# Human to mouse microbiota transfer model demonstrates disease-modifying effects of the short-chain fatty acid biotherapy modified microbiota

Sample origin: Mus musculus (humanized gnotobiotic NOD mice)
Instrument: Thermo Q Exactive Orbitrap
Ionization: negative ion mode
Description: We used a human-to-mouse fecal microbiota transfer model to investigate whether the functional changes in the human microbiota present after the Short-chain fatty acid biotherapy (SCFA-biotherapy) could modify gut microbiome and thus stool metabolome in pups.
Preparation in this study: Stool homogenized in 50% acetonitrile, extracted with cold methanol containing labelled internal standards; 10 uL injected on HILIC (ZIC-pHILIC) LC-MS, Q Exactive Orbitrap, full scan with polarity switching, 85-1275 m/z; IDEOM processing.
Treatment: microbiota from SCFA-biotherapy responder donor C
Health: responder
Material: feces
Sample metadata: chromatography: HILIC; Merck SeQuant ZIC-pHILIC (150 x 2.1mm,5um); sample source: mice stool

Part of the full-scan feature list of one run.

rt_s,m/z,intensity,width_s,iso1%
360,243.1599,2.1e5,27,-
361,260.1136,7.3e5,30,-
361,285.0592,6.9e5,26,-
361,225.0767,5.6e5,51,-
361,209.0455,5.5e5,76,-
361,255.0663,3.8e5,26,-
361,248.0581,3.8e5,63,-
361,207.0666,3.7e5,18,-
361,338.1242,3.4e5,45,-
361,141.0556,3.3e5,54,-
361,467.3364,3.2e5,25,-
361,368.1343,3.2e5,30,-
361,366.1186,3.1e5,30,-
361,288.1557,3.0e5,42,-
361,233.0458,2.8e5,17,-
361,184.0978,2.7e5,25,-
361,424.2776,2.7e5,24,-
361,421.1606,2.5e5,16,-
361,119.0500,2.3e5,19,-
361,420.1296,2.2e5,9,-
362,165.0555,2.1e6,16,-
362,237.0404,1.5e6,26,-
362,341.0874,6.0e5,28,-
362,189.0767,5.0e5,15,-
362,297.0974,4.9e5,13,-
362,252.1351,3.7e5,39,-
362,274.1295,3.3e5,34,-
362,164.0716,3.0e5,24,-
362,193.0156,3.0e5,26,-
362,153.0557,2.8e5,59,-
362,87.0086,2.8e5,40,-
362,207.0862,2.3e5,13,-
362,186.1134,2.2e5,15,-
363,215.0483,1.7e6,73,-
363,241.0717,9.6e5,47,-
363,137.0606,8.7e5,21,-
363,259.0824,7.7e5,49,-
363,221.0455,6.6e5,66,-
363,255.0875,5.3e5,47,-
363,262.0721,5.1e5,77,-
